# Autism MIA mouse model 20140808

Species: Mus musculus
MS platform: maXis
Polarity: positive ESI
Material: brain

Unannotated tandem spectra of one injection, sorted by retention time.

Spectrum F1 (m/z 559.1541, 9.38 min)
{531.558, 19} {495.581, 12} {460.485, 12} {402.054, 15} {361.003, 15}
{344.063, 11} {343.056, 11} {307.085, 12} {292.068, 23} {291.070, 100}
{215.041, 12} {192.054, 11} {189.040, 11} {159.027, 40}

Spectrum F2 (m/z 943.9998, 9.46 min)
{886.576, 45} {766.088, 49} {738.573, 49} {551.617, 48} {454.093, 49}
{360.029, 53} {327.089, 46} {305.099, 77} {304.047, 44} {239.086, 47}
{208.010, 57} {149.053, 55} {148.058, 100} {61.979, 58}

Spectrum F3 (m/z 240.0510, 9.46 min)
{237.015, 84} {211.012, 84} {196.926, 92} {194.039, 100} {190.063, 92}
{182.017, 86} {167.891, 84} {160.009, 86} {154.941, 86} {152.058, 92}
{142.988, 88} {139.998, 88} {138.963, 82} {101.017, 98}

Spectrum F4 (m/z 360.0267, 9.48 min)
{360.024, 100} {351.955, 20} {329.979, 23} {298.018, 32} {252.004, 23}
{248.089, 23} {231.997, 22} {207.016, 24} {204.014, 30} {193.016, 20}
{185.998, 22} {152.058, 44} {140.008, 35} {137.045, 35}

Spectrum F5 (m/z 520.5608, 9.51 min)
{517.088, 52} {507.502, 50} {498.518, 46} {485.706, 45} {424.006, 79}
{400.906, 48} {361.996, 44} {305.084, 44} {304.060, 49} {258.054, 56}
{240.050, 52} {236.028, 44} {195.040, 44} {152.056, 100}

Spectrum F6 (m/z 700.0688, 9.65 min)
{697.073, 100} {602.482, 75} {558.768, 85} {551.160, 70} {534.643, 74}
{400.982, 69} {381.988, 73} {380.979, 67} {380.106, 67} {330.008, 73}
{322.075, 79} {258.053, 70} {227.996, 66} {137.048, 82}

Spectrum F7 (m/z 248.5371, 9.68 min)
{224.994, 75} {202.982, 75} {198.016, 72} {190.029, 87} {185.086, 81}
{181.013, 77} {176.987, 78} {173.998, 70} {173.013, 71} {169.021, 100}
{166.021, 75} {146.021, 71} {142.020, 90} {131.001, 80}

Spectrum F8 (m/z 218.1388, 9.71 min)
{218.139, 100} {211.008, 24} {193.003, 32} {189.002, 17} {174.988, 19}
{172.028, 33} {163.011, 17} {158.033, 23} {143.015, 22} {142.023, 18}
{137.045, 24} {134.970, 20} {124.970, 17} {106.004, 17}

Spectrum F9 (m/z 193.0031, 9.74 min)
{193.000, 82} {191.041, 77} {190.039, 70} {182.036, 75} {181.032, 100}
{175.014, 71} {168.034, 67} {167.028, 71} {164.022, 63} {152.960, 60}
{146.994, 69} {146.012, 60} {143.015, 60} {140.006, 64}

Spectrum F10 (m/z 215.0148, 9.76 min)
{211.027, 100} {211.012, 97} {194.958, 68} {186.965, 47} {174.995, 85}
{172.023, 47} {163.964, 49} {163.030, 82} {159.070, 55} {148.873, 47}
{135.970, 87} {127.032, 47} {114.962, 46} {106.012, 51}

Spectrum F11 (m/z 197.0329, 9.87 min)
{195.225, 48} {192.996, 46} {186.018, 44} {174.928, 43} {168.990, 43}
{162.937, 64} {156.971, 100} {152.980, 40} {138.961, 58} {137.043, 40}
{134.941, 59} {116.930, 51} {106.907, 40} {102.055, 48}

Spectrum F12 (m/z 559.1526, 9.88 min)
{556.284, 21} {479.482, 28} {477.520, 22} {473.842, 24} {456.908, 23}
{445.949, 26} {442.019, 23} {292.081, 21} {291.072, 100} {284.877, 21}
{256.901, 24} {159.052, 27} {159.026, 23} {62.977, 28}

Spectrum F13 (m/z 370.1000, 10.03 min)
{354.888, 100} {340.387, 31} {338.917, 29} {336.872, 58} {333.024, 29}
{308.940, 27} {299.932, 25} {289.967, 31} {286.029, 29} {279.972, 32}
{220.989, 31} {212.914, 27} {204.930, 25} {186.015, 27}

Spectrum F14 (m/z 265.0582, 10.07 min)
{252.923, 37} {244.933, 59} {234.949, 50} {221.927, 37} {204.905, 42}
{199.987, 37} {198.926, 60} {194.947, 35} {192.961, 34} {187.090, 37}
{174.996, 36} {152.950, 37} {137.047, 100} {113.996, 34}

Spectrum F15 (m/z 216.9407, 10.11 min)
{211.013, 89} {200.947, 50} {193.001, 100} {175.018, 57} {174.990, 93}
{170.975, 47} {163.024, 74} {160.020, 44} {142.999, 45} {138.006, 52}
{137.044, 58} {134.938, 48} {133.977, 67} {129.006, 73}

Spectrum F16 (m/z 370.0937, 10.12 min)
{354.888, 100} {353.883, 35} {332.948, 39} {318.862, 33} {310.969, 45}
{310.058, 34} {298.958, 35} {289.964, 35} {283.155, 41} {263.983, 32}
{198.962, 31} {146.934, 37} {145.074, 37} {133.093, 37}

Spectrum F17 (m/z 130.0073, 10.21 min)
{117.928, 98} {116.934, 93} {112.965, 80} {112.005, 93} {97.993, 100}

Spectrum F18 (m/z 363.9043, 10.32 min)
{361.884, 54} {351.855, 40} {338.972, 42} {337.060, 54} {313.999, 49}
{308.907, 44} {283.838, 46} {240.016, 39} {228.038, 39} {222.867, 42}
{199.148, 44} {178.990, 39} {152.056, 100} {119.857, 43}

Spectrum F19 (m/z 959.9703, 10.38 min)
{959.964, 100} {957.966, 7} {899.674, 10} {874.075, 8} {872.612, 5}
{855.789, 8} {849.842, 7} {845.408, 8} {840.264, 6} {805.759, 6}
{805.268, 6} {803.334, 8} {306.051, 7} {291.065, 8}

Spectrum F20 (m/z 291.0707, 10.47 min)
{291.067, 65} {270.926, 36} {260.901, 40} {258.911, 40} {246.910, 40}
{244.100, 39} {238.925, 37} {238.024, 41} {214.874, 35} {203.907, 39}
{190.785, 35} {160.026, 35} {159.025, 100} {134.941, 34}

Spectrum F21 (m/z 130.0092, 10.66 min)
{128.079, 30} {127.017, 37} {118.001, 35} {116.929, 100} {110.968, 27}
{108.995, 37} {106.997, 26} {97.953, 24}

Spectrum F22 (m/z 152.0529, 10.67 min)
{143.005, 27} {137.052, 25} {135.939, 29} {134.942, 100} {133.990, 29}
{131.947, 23} {130.998, 42} {127.987, 29} {125.057, 21} {117.925, 31}
{116.934, 29} {112.007, 33} {96.993, 31} {72.092, 27}

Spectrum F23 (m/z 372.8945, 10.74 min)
{372.897, 35} {364.092, 25} {355.882, 25} {355.440, 26} {354.886, 100}
{346.045, 30} {336.875, 57} {336.374, 29} {334.095, 31} {331.958, 26}
{319.876, 25} {312.932, 25} {243.072, 27} {162.937, 43}

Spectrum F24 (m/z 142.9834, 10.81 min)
{142.984, 48} {133.979, 50} {130.998, 25} {124.974, 100} {121.989, 24}
{119.023, 26} {113.960, 24} {112.990, 26} {106.959, 45} {106.010, 22}
{103.959, 17} {97.960, 25} {94.989, 25} {88.950, 23}

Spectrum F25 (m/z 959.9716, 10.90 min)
{959.965, 100} {958.378, 6} {942.861, 7} {928.961, 6} {916.969, 6}
{892.775, 8} {878.124, 8} {874.728, 8} {872.888, 9} {838.242, 11}
{776.709, 14} {753.024, 7} {671.847, 7} {269.077, 6}

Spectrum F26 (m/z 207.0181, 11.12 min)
{198.962, 30} {194.941, 39} {191.134, 30} {186.001, 30} {175.960, 36}
{162.032, 42} {157.050, 31} {156.937, 35} {153.990, 42} {153.194, 34}
{148.944, 35} {147.970, 39} {131.001, 100} {128.987, 34}

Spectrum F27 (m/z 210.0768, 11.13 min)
{196.990, 22} {174.990, 22} {172.966, 57} {170.957, 23} {163.962, 25}
{142.986, 100} {136.942, 25} {133.979, 66} {127.935, 22} {125.982, 30}
{124.974, 92} {121.994, 24} {106.964, 22} {97.958, 35}

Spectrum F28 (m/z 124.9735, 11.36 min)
{124.972, 100} {115.971, 54} {113.962, 43} {97.957, 51}

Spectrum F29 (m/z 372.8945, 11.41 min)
{372.895, 100} {367.347, 39} {359.863, 43} {356.887, 60} {354.876, 50}
{345.871, 41} {337.886, 42} {336.875, 51} {329.383, 51} {296.854, 45}
{219.057, 39} {211.990, 38} {204.930, 41} {157.010, 44}

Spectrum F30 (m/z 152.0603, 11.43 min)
{145.981, 32} {142.986, 35} {136.041, 40} {135.935, 29} {134.944, 100}
{133.981, 36} {131.001, 43} {128.978, 40} {121.998, 46} {116.928, 42}
{110.974, 55} {110.015, 40} {100.954, 38} {82.956, 40}

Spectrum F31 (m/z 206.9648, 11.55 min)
{193.968, 53} {188.974, 68} {184.966, 100} {183.957, 51} {171.021, 44}
{166.952, 40} {157.933, 56} {155.026, 40} {150.059, 40} {142.988, 50}
{138.961, 46} {131.001, 41} {124.974, 55} {121.994, 54}

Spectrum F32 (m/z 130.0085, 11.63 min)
{118.522, 100} {116.930, 72} {88.489, 72} {49.451, 71}

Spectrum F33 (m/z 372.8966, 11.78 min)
{357.859, 48} {354.883, 100} {338.887, 44} {336.872, 67} {335.922, 47}
{326.916, 51} {318.875, 97} {304.905, 45} {273.015, 47} {256.057, 98}
{238.994, 45} {199.103, 43} {135.939, 48} {86.121, 52}

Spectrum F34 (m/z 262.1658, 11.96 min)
{258.926, 49} {252.958, 70} {250.957, 65} {244.935, 100} {226.924, 90}
{200.939, 57} {198.929, 68} {195.005, 64} {185.083, 62} {182.984, 87}
{164.967, 55} {142.981, 73} {136.002, 54} {133.978, 51}

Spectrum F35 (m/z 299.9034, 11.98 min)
{281.908, 71} {274.980, 77} {258.955, 87} {257.878, 81} {254.050, 73}
{251.881, 81} {238.024, 84} {236.866, 98} {232.922, 90} {207.964, 71}
{204.922, 90} {161.017, 89} {145.014, 100} {136.060, 71}

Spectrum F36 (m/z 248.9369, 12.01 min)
{238.015, 100} {234.956, 37} {224.938, 38} {222.205, 48} {200.936, 41}
{194.927, 47} {193.000, 36} {188.928, 36} {180.972, 43} {172.921, 54}
{163.962, 47} {160.001, 40} {140.955, 38} {134.937, 40}

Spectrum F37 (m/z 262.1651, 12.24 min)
{254.041, 45} {252.915, 41} {244.934, 100} {234.947, 55} {226.925, 35}
{217.937, 51} {208.923, 40} {182.939, 39} {178.905, 40} {172.966, 36}
{163.957, 44} {142.979, 34} {115.969, 34} {104.993, 37}

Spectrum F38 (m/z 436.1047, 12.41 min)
{436.102, 33} {418.836, 35} {416.870, 33} {402.169, 35} {365.954, 37}
{346.911, 35} {335.882, 41} {318.913, 33} {309.064, 39} {307.060, 100}
{290.032, 35} {162.017, 36} {142.036, 39} {116.022, 44}

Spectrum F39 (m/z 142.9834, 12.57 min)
{142.984, 77} {140.953, 29} {139.017, 23} {133.978, 100} {131.001, 44}
{124.970, 40} {124.941, 44} {122.018, 45} {115.972, 46} {106.966, 92}
{97.961, 40} {88.952, 35} {63.910, 22}

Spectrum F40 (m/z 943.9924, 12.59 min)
{943.989, 100} {931.450, 14} {909.604, 23} {889.595, 12} {834.013, 11}
{739.257, 4} {422.058, 12} {403.080, 4} {344.044, 12} {216.054, 18}

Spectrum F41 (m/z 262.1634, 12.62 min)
{248.942, 65} {234.953, 100} {230.930, 77} {227.921, 85} {216.940, 87}
{211.961, 79} {211.940, 68} {209.907, 69} {172.953, 67} {165.007, 67}
{163.059, 64} {136.079, 64} {133.978, 72} {133.958, 76}

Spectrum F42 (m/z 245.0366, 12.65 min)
{243.045, 100} {236.954, 44} {214.036, 36} {212.943, 39} {212.917, 44}
{200.995, 32} {198.976, 35} {198.957, 33} {193.010, 32} {180.927, 37}
{169.019, 37} {163.029, 39} {138.004, 32} {137.050, 35}

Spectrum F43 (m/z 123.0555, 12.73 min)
{123.055, 100} {115.972, 39} {106.963, 45} {101.012, 43} {98.048, 47}
{97.954, 85}

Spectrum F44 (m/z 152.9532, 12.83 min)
{152.953, 40} {142.992, 29} {135.030, 23} {134.940, 79} {131.997, 24}
{130.914, 28} {128.993, 27} {123.004, 27} {118.010, 25} {116.929, 100}
{110.982, 25} {105.038, 26} {87.905, 29} {48.936, 25}

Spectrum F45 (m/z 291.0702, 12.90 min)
{291.066, 100} {254.044, 37} {245.040, 46} {243.923, 41} {242.908, 34}
{238.920, 33} {232.146, 33} {224.935, 41} {224.026, 39} {201.029, 49}
{169.917, 33} {160.036, 34} {159.027, 86} {102.862, 33}

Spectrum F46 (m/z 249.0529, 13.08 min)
{249.056, 66} {240.953, 39} {214.905, 38} {211.006, 40} {207.950, 35}
{205.044, 32} {203.047, 100} {193.014, 36} {168.925, 33} {162.022, 96}
{152.960, 44} {137.043, 47} {124.000, 34} {100.034, 33}

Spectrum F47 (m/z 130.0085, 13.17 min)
{125.622, 30} {121.647, 46} {116.926, 67} {114.952, 100} {110.971, 96}

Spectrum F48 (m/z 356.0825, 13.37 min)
{353.673, 42} {336.655, 47} {321.702, 39} {239.007, 100} {224.994, 42}
{223.033, 45} {220.989, 67} {211.013, 40} {205.015, 58} {204.993, 47}
{179.054, 41} {178.028, 44} {174.034, 40} {137.044, 43}

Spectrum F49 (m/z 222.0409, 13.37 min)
{220.120, 40} {211.011, 60} {193.009, 41} {181.090, 40} {179.009, 38}
{172.049, 48} {171.127, 41} {165.024, 100} {162.937, 46} {138.132, 47}
{137.044, 71} {136.065, 42} {131.988, 46} {115.990, 42}

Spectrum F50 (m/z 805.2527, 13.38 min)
{538.338, 15} {537.354, 14} {537.164, 42} {535.190, 12} {534.142, 16}
{504.205, 13} {303.060, 14} {299.185, 12} {270.092, 32} {269.087, 81}
{256.133, 12} {138.044, 21} {137.045, 100} {72.012, 12}

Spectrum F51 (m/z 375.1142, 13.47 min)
{365.202, 24} {356.714, 23} {347.713, 22} {345.096, 24} {342.670, 22}
{324.090, 21} {305.996, 23} {297.010, 23} {287.758, 23} {243.074, 96}
{229.121, 31} {191.019, 23} {116.070, 22} {110.036, 100}

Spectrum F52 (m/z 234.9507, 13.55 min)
{234.950, 79} {233.031, 42} {229.087, 40} {225.039, 37} {216.938, 62}
{209.102, 43} {198.925, 100} {195.019, 39} {189.034, 38} {182.944, 40}
{170.054, 40} {140.993, 43} {128.981, 40} {120.084, 44}

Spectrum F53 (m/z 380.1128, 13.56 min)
{380.109, 62} {375.441, 29} {372.653, 35} {363.812, 33} {359.656, 32}
{332.890, 31} {260.814, 40} {252.070, 40} {251.065, 100} {174.026, 37}
{153.040, 42} {152.054, 66} {148.039, 71} {137.045, 38}

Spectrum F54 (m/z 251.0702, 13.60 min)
{248.936, 23} {235.952, 32} {234.949, 100} {218.804, 21} {216.940, 35}
{206.085, 21} {203.019, 22} {198.929, 55} {189.018, 23} {182.936, 26}
{180.924, 23} {167.039, 26} {152.022, 25} {141.942, 25}

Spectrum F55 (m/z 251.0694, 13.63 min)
{245.021, 19} {238.129, 21} {234.952, 100} {228.016, 25} {216.938, 68}
{209.001, 42} {203.039, 23} {198.930, 52} {191.984, 19} {169.022, 22}
{155.975, 21} {133.053, 19} {125.075, 23} {49.895, 18}

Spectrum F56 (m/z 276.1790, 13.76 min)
{276.181, 100} {249.994, 35} {236.842, 31} {234.952, 89} {227.987, 29}
{219.119, 32} {202.999, 29} {198.931, 48} {180.952, 44} {163.985, 40}
{158.939, 32} {158.131, 30} {138.055, 28} {120.082, 30}

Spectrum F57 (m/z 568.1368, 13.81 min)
{551.127, 34} {550.126, 100} {508.996, 34} {486.163, 33} {476.082, 33}
{439.748, 33} {421.080, 50} {306.077, 69} {305.083, 36} {235.013, 46}
{231.043, 63} {177.033, 63} {170.029, 35} {49.901, 34}

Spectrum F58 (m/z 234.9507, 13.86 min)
{234.949, 73} {233.147, 58} {216.937, 100} {212.784, 28} {211.929, 31}
{191.932, 31} {180.922, 31} {172.091, 30} {170.950, 28} {170.028, 34}
{159.095, 39} {145.036, 29} {119.036, 28} {110.979, 33}

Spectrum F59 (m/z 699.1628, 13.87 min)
{699.156, 100} {676.603, 35} {599.070, 29} {581.993, 34} {570.123, 34}
{381.076, 30} {355.076, 31} {319.060, 45} {306.079, 33} {243.051, 31}
{231.046, 53} {214.033, 29} {199.072, 45} {137.048, 28}

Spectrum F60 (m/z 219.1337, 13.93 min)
{219.134, 100} {204.061, 29} {201.127, 46} {201.021, 34} {198.184, 31}
{186.050, 30} {173.130, 77} {157.933, 36} {151.907, 28} {150.072, 28}
{138.884, 29} {133.103, 32} {132.101, 99} {112.073, 29}

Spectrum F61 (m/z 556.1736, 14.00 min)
{554.554, 60} {475.228, 77} {454.263, 78} {435.264, 58} {416.446, 66}
{393.665, 59} {392.077, 73} {391.062, 70} {367.028, 59} {274.044, 66}
{226.069, 57} {166.087, 99} {152.054, 65} {137.042, 100}

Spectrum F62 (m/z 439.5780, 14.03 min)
{422.024, 77} {420.269, 71} {419.878, 65} {417.876, 76} {403.942, 64}
{401.882, 67} {352.888, 70} {324.164, 70} {314.178, 77} {276.079, 68}
{234.151, 63} {186.965, 63} {136.074, 67} {120.079, 100}

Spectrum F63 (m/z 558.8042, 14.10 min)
{556.249, 94} {551.631, 86} {534.192, 90} {511.536, 89} {497.361, 93}
{488.993, 89} {476.572, 84} {459.704, 96} {408.237, 91} {360.259, 87}
{359.218, 96} {292.169, 89} {232.043, 100} {213.140, 90}

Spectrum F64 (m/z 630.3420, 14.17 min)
{630.334, 100} {628.807, 23} {616.798, 20} {574.353, 25} {567.298, 21}
{541.382, 20} {488.805, 20} {477.755, 20} {435.168, 23} {307.685, 20}
{233.050, 20} {230.150, 23} {219.139, 30} {200.922, 20}

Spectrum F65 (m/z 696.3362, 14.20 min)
{693.334, 83} {690.996, 80} {680.534, 84} {654.341, 87} {578.277, 78}
{568.061, 77} {562.299, 80} {525.898, 100} {454.230, 97} {442.240, 80}
{271.113, 83} {219.139, 78} {214.927, 88} {149.060, 77}

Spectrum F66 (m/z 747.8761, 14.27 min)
{747.878, 100} {746.056, 28} {745.703, 27} {740.380, 27} {698.695, 29}
{507.746, 65} {507.258, 49} {466.083, 29} {434.119, 27} {329.192, 27}
{186.131, 27} {185.126, 29} {169.096, 26} {157.132, 44}

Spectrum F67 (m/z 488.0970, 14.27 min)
{488.096, 100} {479.869, 40} {479.172, 49} {474.960, 44} {441.651, 40}
{437.501, 42} {420.934, 44} {414.493, 47} {348.699, 42} {299.055, 41}
{285.163, 42} {230.133, 38} {213.123, 42} {170.023, 40}

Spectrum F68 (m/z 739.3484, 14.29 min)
{739.350, 100} {689.746, 60} {665.056, 71} {626.340, 60} {608.460, 60}
{577.459, 57} {568.345, 54} {517.043, 68} {508.519, 58} {413.202, 56}
{350.703, 53} {323.166, 51} {258.897, 52} {226.111, 80}

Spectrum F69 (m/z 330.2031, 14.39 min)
{313.939, 44} {265.909, 50} {259.054, 40} {245.973, 44} {245.047, 41}
{235.006, 40} {217.115, 100} {172.979, 48} {169.078, 46} {165.125, 41}
{155.035, 41} {142.960, 43} {135.956, 50} {132.020, 46}

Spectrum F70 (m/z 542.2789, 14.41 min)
{542.273, 100} {540.757, 24} {539.024, 26} {484.952, 24} {471.913, 24}
{408.723, 28} {403.853, 28} {354.182, 25} {342.201, 22} {326.700, 25}
{322.969, 23} {322.109, 22} {285.995, 22} {156.096, 22}

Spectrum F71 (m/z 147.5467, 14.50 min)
{146.014, 84} {143.915, 89} {142.982, 92} {138.881, 100} {137.099, 79}
{134.941, 94} {133.981, 87} {128.002, 87} {127.998, 90} {117.986, 82}
{116.969, 90} {116.029, 89} {108.036, 85} {95.049, 82}

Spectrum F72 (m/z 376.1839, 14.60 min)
{376.180, 93} {371.832, 90} {364.746, 79} {362.990, 80} {355.885, 89}
{338.889, 84} {315.887, 100} {283.041, 79} {269.919, 80} {214.945, 83}
{204.021, 84} {199.041, 89} {183.097, 76} {148.067, 84}

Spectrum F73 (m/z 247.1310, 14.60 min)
{247.129, 65} {231.910, 38} {230.931, 59} {206.054, 73} {201.124, 100}
{201.021, 39} {189.160, 40} {187.107, 42} {184.972, 40} {184.108, 41}
{148.042, 45} {146.118, 38} {133.034, 40} {121.981, 46}

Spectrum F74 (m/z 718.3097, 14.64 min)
{718.306, 100} {709.830, 24} {618.370, 23} {559.539, 25} {528.944, 25}
{520.046, 22} {510.396, 24} {416.179, 22} {339.164, 27} {276.155, 23}
{230.112, 23} {226.114, 43} {213.080, 24} {129.101, 41}

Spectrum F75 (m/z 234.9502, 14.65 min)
{234.949, 56} {233.150, 40} {216.939, 32} {214.927, 24} {200.942, 25}
{192.090, 25} {192.068, 24} {187.959, 34} {186.981, 24} {161.075, 24}
{136.062, 100} {127.091, 24} {97.989, 22} {62.076, 27}

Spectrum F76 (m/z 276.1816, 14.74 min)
{269.906, 39} {258.977, 39} {257.975, 36} {234.950, 100} {228.041, 37}
{221.954, 46} {217.940, 39} {198.965, 45} {196.001, 40} {181.942, 38}
{144.103, 37} {138.055, 36} {136.113, 41} {129.066, 36}

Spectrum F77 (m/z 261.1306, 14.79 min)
{261.128, 100} {252.098, 10} {244.939, 15} {223.975, 10} {221.927, 10}
{217.126, 10} {183.043, 10} {179.989, 11} {164.964, 11} {163.173, 10}
{150.056, 10} {144.988, 9} {138.067, 12} {133.986, 13}

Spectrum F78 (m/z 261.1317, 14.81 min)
{261.129, 100} {255.066, 9} {244.938, 8} {243.057, 8} {235.118, 8}
{231.123, 12} {225.117, 11} {216.089, 8} {204.117, 9} {203.243, 8}
{193.080, 8} {171.187, 9} {117.932, 8} {97.995, 8}

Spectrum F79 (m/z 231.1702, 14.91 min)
{231.168, 100} {216.934, 15} {207.030, 15} {197.923, 19} {189.954, 18}
{189.078, 19} {185.161, 28} {178.113, 25} {156.972, 15} {156.066, 16}
{150.974, 19} {137.080, 16} {132.104, 14} {130.085, 21}

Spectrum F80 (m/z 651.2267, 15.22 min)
{549.265, 31} {462.073, 30} {447.133, 73} {446.269, 37} {446.152, 29}
{445.135, 100} {416.661, 31} {409.741, 30} {384.152, 31} {369.687, 30}
{316.099, 54} {261.052, 34} {205.095, 95} {188.072, 53}

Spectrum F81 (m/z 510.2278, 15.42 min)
{508.241, 56} {501.134, 53} {500.564, 65} {499.422, 55} {474.847, 62}
{453.705, 74} {418.779, 55} {378.174, 58} {308.088, 65} {306.163, 77}
{280.171, 57} {233.985, 63} {158.023, 52} {120.082, 100}

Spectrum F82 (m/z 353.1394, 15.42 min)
{312.939, 92} {303.084, 91} {300.035, 100} {299.688, 100} {279.114, 81}
{271.083, 78} {261.084, 89} {258.929, 83} {213.065, 80} {212.924, 84}
{211.087, 95} {179.038, 81} {172.109, 86} {133.156, 72}

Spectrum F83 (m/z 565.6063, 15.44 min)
{565.600, 100} {563.985, 44} {559.600, 41} {554.840, 44} {544.514, 49}
{537.784, 44} {535.909, 45} {486.570, 41} {451.720, 43} {421.424, 41}
{341.945, 44} {293.156, 39} {282.152, 39} {244.134, 56}

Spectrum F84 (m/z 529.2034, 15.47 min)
{526.916, 87} {524.121, 84} {477.225, 84} {458.546, 84} {452.672, 86}
{451.163, 86} {443.069, 94} {418.661, 97} {411.293, 92} {367.150, 100}
{300.153, 83} {254.130, 95} {204.097, 94} {129.102, 83}

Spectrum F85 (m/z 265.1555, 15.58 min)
{265.154, 69} {246.098, 34} {234.951, 28} {228.910, 27} {216.947, 27}
{216.835, 36} {198.935, 28} {182.925, 28} {166.089, 100} {120.080, 69}
{119.029, 28} {116.074, 26} {110.895, 26} {109.128, 29}

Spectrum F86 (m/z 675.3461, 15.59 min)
{675.345, 100} {668.615, 35} {659.667, 35} {642.513, 38} {566.782, 33}
{514.790, 32} {491.262, 37} {468.245, 33} {428.726, 30} {344.221, 32}
{244.126, 35} {227.087, 30} {226.118, 40} {129.099, 47}

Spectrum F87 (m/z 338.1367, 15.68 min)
{336.093, 34} {309.141, 39} {294.919, 45} {290.892, 42} {274.116, 100}
{260.939, 35} {253.870, 36} {249.903, 42} {199.077, 73} {196.048, 35}
{166.084, 91} {128.025, 43} {124.093, 34} {120.076, 53}

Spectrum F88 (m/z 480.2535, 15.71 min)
{473.660, 76} {417.246, 75} {401.085, 70} {360.093, 85} {334.128, 70}
{333.140, 72} {331.733, 70} {320.701, 89} {281.998, 71} {195.113, 100}
{175.046, 69} {162.025, 71} {144.072, 75} {130.054, 79}

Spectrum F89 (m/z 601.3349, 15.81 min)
{601.326, 100} {595.557, 27} {589.284, 27} {570.286, 28} {559.887, 36}
{551.333, 26} {548.885, 27} {533.849, 27} {522.261, 27} {508.964, 30}
{505.154, 26} {472.143, 30} {394.207, 26} {294.233, 26}

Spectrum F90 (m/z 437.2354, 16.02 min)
{437.234, 100} {432.174, 19} {421.003, 24} {413.833, 22} {404.886, 19}
{396.879, 20} {393.855, 23} {345.897, 21} {326.018, 20} {293.074, 35}
{290.069, 20} {261.077, 20} {226.084, 19} {120.856, 22}

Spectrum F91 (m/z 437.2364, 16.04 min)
{437.235, 100} {404.170, 26} {395.874, 29} {360.864, 26} {323.213, 31}
{308.104, 26} {302.123, 29} {294.079, 27} {289.934, 28} {220.749, 27}
{219.075, 27} {152.071, 27} {143.024, 26} {90.041, 26}
